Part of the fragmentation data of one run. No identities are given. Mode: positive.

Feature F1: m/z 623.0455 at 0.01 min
559.023 42
558.017 307
541.009 109
540.006 999
477.989 363
475.993 235
457.984 48
455.987 176
415.972 129
413.977 97
393.971 148
351.959 64
331.955 94
289.943 49

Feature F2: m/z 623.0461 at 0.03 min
559.018 44
558.016 294
541.008 93
540.006 999
477.990 351
475.993 185
457.985 74
455.987 177
415.973 136
413.978 98
393.970 157
351.959 73
331.954 81
289.942 42

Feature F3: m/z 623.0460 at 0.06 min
558.017 293
541.006 116
540.006 999
477.988 361
475.994 196
457.982 47
455.988 165
415.971 125
413.976 114
395.963 40
393.970 172
351.959 68
331.953 92

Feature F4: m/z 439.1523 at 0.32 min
437.125 999

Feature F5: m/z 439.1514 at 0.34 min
437.126 999
228.057 111

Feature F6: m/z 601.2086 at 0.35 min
435.128 969
349.107 969
277.136 999

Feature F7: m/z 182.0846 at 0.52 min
136.076 98
123.043 113
119.048 201
118.063 40
108.053 26
107.048 236
105.045 93
103.053 60
97.968 28
95.049 350
94.041 39
92.057 58
91.054 999
77.038 194
65.039 51

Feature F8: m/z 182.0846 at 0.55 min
136.075 67
123.042 84
119.049 228
118.064 46
117.056 45
107.049 314
105.044 155
95.049 305
92.057 52
91.054 999
78.042 34
77.039 223
65.038 78
56.942 26
55.935 24

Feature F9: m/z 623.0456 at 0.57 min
558.016 372
541.009 141
540.005 999
477.989 407
475.994 248
457.984 64
455.987 154
415.972 138
413.977 127
393.971 229
351.957 85
331.953 103

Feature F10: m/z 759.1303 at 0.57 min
623.033 149
622.027 999
138.091 215
121.064 409

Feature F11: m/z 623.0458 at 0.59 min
559.019 37
558.017 373
541.009 121
540.007 999
478.989 50
477.990 393
475.994 191
457.984 56
455.986 187
415.971 121
413.978 118
395.966 39
393.970 150
353.956 43
351.961 68
331.953 85
289.943 53
269.938 37

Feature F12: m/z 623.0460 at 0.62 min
558.016 352
541.008 101
540.007 999
478.986 44
477.990 368
475.995 187
457.982 44
455.989 183
415.973 132
413.976 95
393.970 185
351.960 75
331.953 70

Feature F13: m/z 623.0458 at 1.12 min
558.016 341
541.009 138
540.006 999
477.990 362
475.994 188
457.985 59
455.987 208
415.972 126
413.974 116
393.969 139
353.954 47
351.960 83
331.952 103
289.942 75

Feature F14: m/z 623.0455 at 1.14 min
558.017 299
541.008 128
540.006 999
478.992 43
477.990 376
475.991 146
457.983 66
455.986 164
415.974 108
413.976 110
393.971 140
331.953 94
269.937 46

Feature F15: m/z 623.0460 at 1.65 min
559.020 43
558.015 341
541.008 91
540.005 999
478.986 53
477.988 361
475.993 210
457.983 61
455.988 170
415.971 111
413.977 121
393.970 168
353.955 38
351.961 52
331.952 126
291.939 46
289.946 55

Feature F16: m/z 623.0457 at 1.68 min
559.019 51
558.018 301
541.008 119
540.006 999
477.990 398
475.991 235
457.983 63
455.988 196
415.974 120
413.979 131
395.966 48
393.969 136
351.965 44
331.952 87
290.925 47
289.943 55

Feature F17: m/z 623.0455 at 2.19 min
558.018 295
541.009 104
540.006 999
477.989 351
475.993 161
457.984 50
455.988 165
415.972 115
413.978 114
395.968 43
393.970 189
351.962 61
331.955 93
290.927 41
289.944 40

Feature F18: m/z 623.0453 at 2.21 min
558.015 297
541.007 111
540.006 999
477.989 307
475.993 188
455.986 128
415.971 96
413.978 118
393.969 116
353.955 40
351.963 49
331.954 71
291.937 41
290.927 45

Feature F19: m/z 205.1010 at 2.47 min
170.060 85
159.093 62
155.060 39
146.059 245
144.080 196
144.045 51
143.071 452
142.065 198
140.048 20
132.080 153
130.065 262
119.064 66
118.065 999
117.057 421
116.055 59
115.053 454
105.069 22
91.054 249
77.040 21

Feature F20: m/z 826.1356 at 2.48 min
624.025 46
623.035 130
622.027 999
211.092 85
209.165 57
205.096 130
188.068 312

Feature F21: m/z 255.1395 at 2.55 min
192.102 78
164.109 63
146.095 264
135.098 66
134.096 999
133.091 59
132.084 57
130.064 75
126.054 57
122.094 39
119.071 48
116.066 44
106.065 111
94.067 73
91.054 52
84.080 351
80.049 54
67.053 119

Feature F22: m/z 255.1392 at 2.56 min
192.100 54
174.091 76
147.101 27
146.097 179
136.108 29
135.100 72
134.096 999
132.079 40
131.073 56
130.084 30
120.079 43
119.071 31
118.064 66
117.069 45
107.072 31
106.065 70
94.066 38
91.053 36
84.081 506
80.049 109
70.065 39
67.052 29

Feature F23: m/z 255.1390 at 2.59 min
197.131 58
192.098 46
174.092 110
173.105 53
165.114 53
163.091 98
148.112 69
146.094 72
135.090 48
134.096 999
131.072 96
128.061 55
120.081 63
118.064 85
106.066 81
105.065 62
94.065 121
84.080 575
82.065 141
67.056 55

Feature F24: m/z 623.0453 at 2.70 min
558.015 273
541.009 91
540.006 999
477.989 334
475.994 190
457.981 48
455.986 192
415.973 131
413.974 104
395.964 47
393.970 161
351.959 54
331.953 64

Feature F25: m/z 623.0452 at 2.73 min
559.022 43
558.016 316
541.008 135
540.007 999
478.991 57
477.989 454
475.995 242
457.984 44
455.989 177
415.972 127
413.977 109
393.970 197
373.966 43
353.957 50
351.958 57
331.953 88
289.942 66

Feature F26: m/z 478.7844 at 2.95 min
453.281 58
413.222 83
412.216 63
395.207 70
394.209 57
388.251 56
369.170 60
356.187 76
325.188 351
318.167 113
297.187 81
252.021 103
228.167 74
226.118 389
218.120 109
217.117 999
199.108 72
198.123 72
183.148 94
130.102 80
129.102 454
70.065 226

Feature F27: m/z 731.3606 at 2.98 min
695.310 70
677.990 53
677.311 49
543.206 54
515.284 53
454.136 48
390.234 53
389.227 230
372.237 53
371.218 393
355.204 57
353.207 357
324.197 104
323.195 999
245.184 184
196.132 99
190.054 48
178.122 58

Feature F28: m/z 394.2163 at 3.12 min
394.216 999
391.174 129
363.187 129
289.794 91
255.075 91
253.100 116
249.124 91
213.124 307
183.152 102
70.067 134

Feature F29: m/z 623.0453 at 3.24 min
558.017 280
541.011 95
540.006 999
478.990 49
477.990 383
475.995 197
457.982 53
455.988 157
415.971 151
413.976 97
393.970 177
351.961 53
331.954 79

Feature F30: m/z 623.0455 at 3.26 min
559.019 53
558.016 262
541.004 116
540.006 999
478.991 43
477.987 400
475.994 199
457.983 42
455.988 155
415.971 112
413.977 99
393.969 167
351.960 90
331.954 100
289.943 47

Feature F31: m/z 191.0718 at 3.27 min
146.060 309
132.046 108
129.051 225
128.048 999
118.064 106
107.051 61
104.046 84
101.040 54
91.052 93
77.040 136

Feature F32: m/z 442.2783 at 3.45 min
426.244 41
425.242 60
294.219 46
285.151 24
278.191 49
277.191 143
276.206 82
223.142 34
221.143 21
220.135 103
208.125 21
207.120 241
206.117 999
205.134 112
149.058 59
107.048 105
72.080 76

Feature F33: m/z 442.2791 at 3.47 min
425.241 34
294.217 69
278.189 24
277.191 111
276.207 56
223.144 36
220.132 82
208.123 23
207.120 149
206.117 999
205.133 201
149.059 64
112.112 46
108.052 39
107.049 225
100.075 24
84.080 20
72.081 131

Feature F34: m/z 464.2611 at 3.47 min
416.254 940
191.069 999

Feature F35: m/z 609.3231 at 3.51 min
361.106 957
337.160 999
329.153 885
325.110 814
215.134 828
186.133 928
86.097 985

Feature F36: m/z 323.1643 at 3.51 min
221.108 34
165.077 80
164.070 999
137.079 76
136.075 898
124.074 364
123.064 38
123.042 39
122.056 32
118.065 34
106.071 49
96.080 83
93.070 49
68.049 41

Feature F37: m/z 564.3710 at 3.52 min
409.214 459
380.144 424
357.156 410
180.109 438
178.132 540
177.112 698
134.089 568
133.086 999
89.057 698

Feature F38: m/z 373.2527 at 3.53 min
355.958 29
313.938 25
242.155 24
210.091 21
197.130 23
189.122 91
185.130 71
175.090 24
171.112 41
158.136 46
157.132 256
143.117 187
132.102 192
120.082 41
107.082 20
100.970 24
87.098 69
86.096 999

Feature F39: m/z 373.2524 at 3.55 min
291.109 54
247.936 69
227.094 43
189.124 186
185.127 119
180.100 77
171.113 75
158.137 70
157.134 334
143.117 158
141.108 41
132.101 151
122.062 49
87.100 68
86.096 999

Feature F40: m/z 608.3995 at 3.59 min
591.360 262
532.705 189
444.220 212
317.152 272
177.112 259
133.086 999
89.060 475

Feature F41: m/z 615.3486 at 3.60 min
615.344 83
613.340 999
413.201 93
395.191 114
388.225 215
387.223 714
369.211 78
298.175 167
290.169 89
281.164 68
280.165 345
252.170 70
229.118 122
203.139 132
201.123 354
186.095 74
185.092 489
173.128 143
167.081 324
157.097 156
86.096 105
70.065 139

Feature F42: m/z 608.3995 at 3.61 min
480.255 388
366.151 434
348.155 408
133.086 999

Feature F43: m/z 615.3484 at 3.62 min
613.341 840
508.274 86
413.208 116
395.194 140
388.225 321
387.223 999
369.215 140
298.177 245
290.170 130
281.165 110
280.165 410
229.118 142
203.138 160
202.125 93
201.123 604
186.095 114
185.092 816
173.129 227
167.081 453
157.096 222
86.096 208
70.064 200

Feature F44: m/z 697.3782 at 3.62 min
496.183 920
116.073 999

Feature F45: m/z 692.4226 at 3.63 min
675.380 339
323.158 176
312.193 213
243.123 210
180.098 179
133.087 999
99.044 299

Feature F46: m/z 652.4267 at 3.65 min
265.165 162
180.096 136
177.112 385
133.085 999
89.058 547

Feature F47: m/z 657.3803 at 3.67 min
654.336 999
612.254 433
452.089 448
351.141 477
238.163 470
86.097 933
69.035 484

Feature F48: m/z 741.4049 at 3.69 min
720.464 844
342.207 873
303.172 830
174.085 999

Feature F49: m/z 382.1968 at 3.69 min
359.164 551
358.167 691
221.128 999
220.017 541
204.115 793
180.103 719
84.081 868

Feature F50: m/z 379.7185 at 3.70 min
377.172 663
341.135 492
294.902 585
291.185 500
261.139 531
245.113 460
234.159 562
189.040 531
184.040 460
180.099 999
99.043 507
86.098 445

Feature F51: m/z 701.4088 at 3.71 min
699.369 511
698.370 999
697.359 304
644.007 598
586.186 251
496.682 268
461.656 312
456.149 260
328.025 255
292.084 264
83.058 321

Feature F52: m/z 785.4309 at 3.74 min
764.468 999
134.087 845

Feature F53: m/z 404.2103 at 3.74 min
402.200 377
401.696 999
274.064 348
261.135 354
228.119 416
180.104 439
166.088 485
133.083 497
129.055 342
99.044 371
70.065 405

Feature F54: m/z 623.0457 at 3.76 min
559.022 46
558.016 373
541.011 117
540.006 999
478.989 46
477.990 359
475.994 183
457.981 55
455.987 219
416.963 49
415.973 128
413.977 119
393.969 182
351.960 62
331.952 92
289.945 51

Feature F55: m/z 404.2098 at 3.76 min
401.191 928
305.154 885
234.099 999
212.100 914
166.092 885

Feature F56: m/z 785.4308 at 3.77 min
323.063 999

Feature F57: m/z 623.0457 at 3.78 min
558.017 356
541.008 106
540.005 999
478.983 50
477.988 380
475.994 222
457.984 62
455.985 192
415.971 125
413.976 126
393.970 214
331.954 95
289.942 59
125.990 54

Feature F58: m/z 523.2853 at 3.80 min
521.314 279
521.271 502
521.203 999
515.171 260
508.263 215
497.242 313
398.140 569
396.164 298
370.657 222
363.222 268
295.151 302
270.177 222
211.094 237
171.109 230
120.079 249
116.070 264
86.095 272

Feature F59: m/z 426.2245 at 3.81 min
424.215 539
391.197 519
347.166 434
340.406 466
322.068 394
305.178 519
287.162 999
180.099 500
137.058 644
133.085 447
123.043 631
120.080 815
89.059 730

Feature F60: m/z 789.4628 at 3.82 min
786.426 580
785.409 999
691.919 324
581.274 396
416.755 430

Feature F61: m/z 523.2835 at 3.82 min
521.260 252
521.199 369
520.762 430
493.681 261
430.779 304
401.159 282
381.864 265
363.715 261
358.171 317
303.172 617
262.135 304
229.118 308
201.122 265
180.100 304
157.084 360
133.086 999
89.059 256

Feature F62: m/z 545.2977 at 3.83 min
543.286 416
542.775 450
542.279 999
532.273 600
305.150 228
303.189 201
293.115 259
257.117 245
243.135 218
199.102 365
133.086 645
130.085 406
89.059 280

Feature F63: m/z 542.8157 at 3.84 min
349.170 561
341.133 637
322.174 542
133.088 999

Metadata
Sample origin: Homo sapiens
Instrument: maXis
Preparation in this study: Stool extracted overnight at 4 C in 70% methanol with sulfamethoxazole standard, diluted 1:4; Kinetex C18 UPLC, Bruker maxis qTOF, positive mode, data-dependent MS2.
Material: feces
Clinical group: Crohn's disease
Title: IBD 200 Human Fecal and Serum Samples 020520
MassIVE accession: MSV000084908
